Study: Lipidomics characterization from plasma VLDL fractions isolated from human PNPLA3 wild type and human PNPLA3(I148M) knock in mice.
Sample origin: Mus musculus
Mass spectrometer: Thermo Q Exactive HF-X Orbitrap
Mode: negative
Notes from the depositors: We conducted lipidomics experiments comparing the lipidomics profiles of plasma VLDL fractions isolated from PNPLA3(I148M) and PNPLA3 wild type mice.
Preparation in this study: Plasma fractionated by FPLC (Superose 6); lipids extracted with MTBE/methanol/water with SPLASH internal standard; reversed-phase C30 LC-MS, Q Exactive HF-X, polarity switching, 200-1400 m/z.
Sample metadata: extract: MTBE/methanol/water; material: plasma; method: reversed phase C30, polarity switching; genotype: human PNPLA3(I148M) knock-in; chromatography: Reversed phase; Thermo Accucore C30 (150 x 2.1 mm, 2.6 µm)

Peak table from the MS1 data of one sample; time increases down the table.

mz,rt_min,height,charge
637.5893,17.47,6.5e4,-
466.9445,17.47,5.0e4,-
781.6086,17.50,7.5e4,-
528.4698,17.50,6.6e4,-
235.9331,17.50,5.2e4,-
248.9367,17.52,1.0e5,-
259.9359,17.52,7.9e4,-
512.4767,17.52,6.0e4,-
342.0533,17.52,5.1e4,-
224.9266,17.53,1.5e5,-
278.1110,17.53,7.8e4,-
292.0904,17.53,6.0e4,-
228.9054,17.55,1.4e5,-
225.8969,17.55,8.9e4,-
352.8545,17.55,8.8e4,-
701.5852,17.56,1.0e5,-
249.1179,17.56,9.9e4,-
413.0903,17.56,8.2e4,-
736.5872,17.56,6.5e4,-
457.1678,17.56,5.8e4,-
228.9809,17.56,5.0e4,-
656.8228,17.58,1.1e5,-
772.9588,17.58,9.2e4,-
414.1245,17.58,7.8e4,-
425.4003,17.58,7.3e4,-
367.9068,17.58,6.8e4,-
249.0094,17.59,1.5e5,-
537.5259,17.59,8.8e4,-
397.3690,17.59,6.4e4,-
238.0078,17.59,6.0e4,-
468.4509,17.60,7.3e4,-
273.1205,17.60,6.8e4,-
500.4393,17.60,5.9e4,-
616.8707,17.60,5.4e4,-
390.8710,17.62,5.0e4,-
556.8746,17.62,4.9e4,-
248.8285,17.63,8.9e4,-
500.9067,17.63,6.0e4,-
690.9555,17.65,9.5e4,-
540.8583,17.65,8.1e4,-
301.5241,17.65,6.3e4,-
372.9022,17.65,5.6e4,-
983.8406,17.66,1.2e5,1
658.8194,17.66,5.6e4,-
731.6229,17.68,1.0e5,-
840.9457,17.68,8.3e4,-
358.0866,17.68,7.0e4,-
371.1687,17.68,6.1e4,-
301.1153,17.69,8.1e4,-
467.9482,17.69,6.8e4,-
528.4700,17.69,6.6e4,-
239.9028,17.69,5.7e4,-
439.8891,17.71,7.6e4,-
238.9317,17.71,6.5e4,-
228.9638,17.71,6.3e4,-
224.9244,17.72,1.2e5,-
514.8937,17.72,1.1e5,-
262.9897,17.72,8.4e4,-
225.8970,17.72,7.9e4,-
602.8539,17.72,6.6e4,-
743.5948,17.74,5.8e4,-
288.9367,17.75,7.0e4,-
552.9423,17.75,6.0e4,-
257.1253,17.75,5.3e4,-
709.6473,17.77,8.6e4,-
292.0904,17.77,8.1e4,-
313.0465,17.77,6.9e4,-
550.9452,17.78,1.1e5,-
209.9266,17.78,6.0e4,-
280.0900,17.81,1.1e5,-
414.1248,17.82,1.1e5,-
317.9656,17.82,1.1e5,-
231.0483,17.82,9.1e4,-
247.7947,17.82,8.0e4,-
496.4826,17.82,6.7e4,-
228.9055,17.84,1.1e5,-
482.4665,17.84,1.0e5,-
250.1602,17.84,8.6e4,-
315.0819,17.84,8.6e4,-
386.1301,17.84,8.1e4,-
638.8135,17.84,6.7e4,-
455.1517,17.85,9.4e4,-
411.3849,17.85,6.4e4,-
413.0906,17.87,7.1e4,-
458.8949,17.87,6.1e4,-
846.6791,17.88,1.4e5,-
582.8818,17.88,9.8e4,-
202.9179,17.90,1.3e5,-
306.9194,17.90,1.1e5,-
362.9416,17.90,9.4e4,-
328.9043,17.90,6.2e4,-
204.9702,17.90,5.3e4,-
264.9344,17.91,7.1e4,-
472.9361,17.91,5.8e4,-
1079.8581,17.96,1.3e5,-
227.0281,17.96,1.0e5,-
301.5256,17.96,5.9e4,-
367.9072,17.97,6.7e4,-
760.6098,17.99,1.7e5,-
301.1153,17.99,8.8e4,-
257.1256,17.99,7.4e4,-
236.1056,17.99,6.7e4,-
238.0079,17.99,6.4e4,-
427.1566,17.99,6.3e4,-
761.6108,18.00,1.6e5,-
567.5368,18.00,8.5e4,-
468.4509,18.00,7.7e4,-
235.9192,18.00,7.6e4,-
467.9483,18.00,6.8e4,-
616.8692,18.00,6.0e4,-
229.1075,18.00,5.0e4,-
568.8930,18.02,1.0e5,-
374.9070,18.02,6.4e4,-
439.8892,18.06,7.7e4,-
399.9601,18.07,7.5e4,-
556.5020,18.07,5.9e4,-
239.9028,18.07,5.8e4,-
496.4825,18.09,7.7e4,-
304.9143,18.09,7.2e4,-
508.8938,18.09,5.8e4,-
249.1197,18.10,7.8e4,-
225.8970,18.10,6.8e4,-
385.9393,18.10,5.8e4,-
539.5052,18.13,1.5e5,-
365.1352,18.13,6.4e4,-
709.6471,18.15,7.9e4,-
758.9430,18.15,7.2e4,-
273.1205,18.15,6.7e4,-
442.8949,18.16,6.9e4,-
500.4398,18.16,5.6e4,-
482.9575,18.16,5.3e4,-
734.5929,18.18,1.6e5,-
231.1101,18.18,1.0e5,-
701.5856,18.18,9.9e4,-
208.0725,18.18,7.8e4,-
248.8270,18.19,9.7e4,-
690.9553,18.19,7.9e4,-
525.4899,18.19,7.7e4,-
342.0537,18.19,6.7e4,-
356.9013,18.21,8.2e4,-
219.0984,18.21,7.1e4,-
550.9450,18.21,7.1e4,-
299.1482,18.21,6.1e4,-
513.4519,18.21,5.3e4,-
249.2141,18.22,1.3e5,-
248.7293,18.22,1.2e5,-
551.5415,18.25,7.5e4,-
582.8822,18.25,6.3e4,-
301.5253,18.25,6.2e4,-
200.9191,18.27,1.4e5,-
425.4008,18.27,8.1e4,-
399.9603,18.27,8.0e4,-
484.9549,18.28,8.9e4,-
304.1268,18.28,6.7e4,-
534.9317,18.30,8.7e4,-
372.1271,18.30,7.1e4,-
229.1080,18.30,5.4e4,-
241.0948,18.31,7.9e4,-
228.9638,18.31,5.3e4,-
236.1058,18.33,7.5e4,-
540.8580,18.33,5.9e4,-
538.5294,18.33,5.7e4,-
315.0820,18.34,8.4e4,-
238.0078,18.34,8.4e4,-
427.1563,18.34,7.8e4,-
328.9044,18.34,7.7e4,-
244.1066,18.34,6.1e4,-
292.0903,18.35,9.7e4,-
496.4831,18.35,6.9e4,-
856.6878,18.37,1.0e5,-
542.8550,18.37,5.5e4,-
248.7300,18.39,1.1e5,-
731.6227,18.39,8.8e4,-
209.9265,18.40,7.1e4,-
484.9552,18.40,6.4e4,-
386.1301,18.40,6.3e4,-
228.9054,18.40,5.7e4,-
264.9345,18.41,9.4e4,-
208.0726,18.41,5.8e4,-
218.0781,18.43,1.0e5,-
550.9446,18.43,7.9e4,-
485.4205,18.44,6.6e4,-
991.9033,18.47,1.1e5,-
540.8579,18.47,8.7e4,-
640.8101,18.47,8.4e4,-
1001.8425,18.47,7.9e4,-
292.0903,18.47,6.6e4,-
793.6305,18.47,6.6e4,-
595.5688,18.47,6.1e4,-
1079.8590,18.49,1.7e5,1
1029.8700,18.49,9.5e4,-
500.4393,18.49,7.4e4,-
385.9389,18.49,6.5e4,-
538.9266,18.50,1.4e5,-
652.8289,18.52,1.0e5,-
500.9071,18.52,7.7e4,-
337.9066,18.52,6.5e4,-
231.0486,18.53,8.7e4,-
439.8891,18.53,6.3e4,-
228.9637,18.55,5.7e4,-
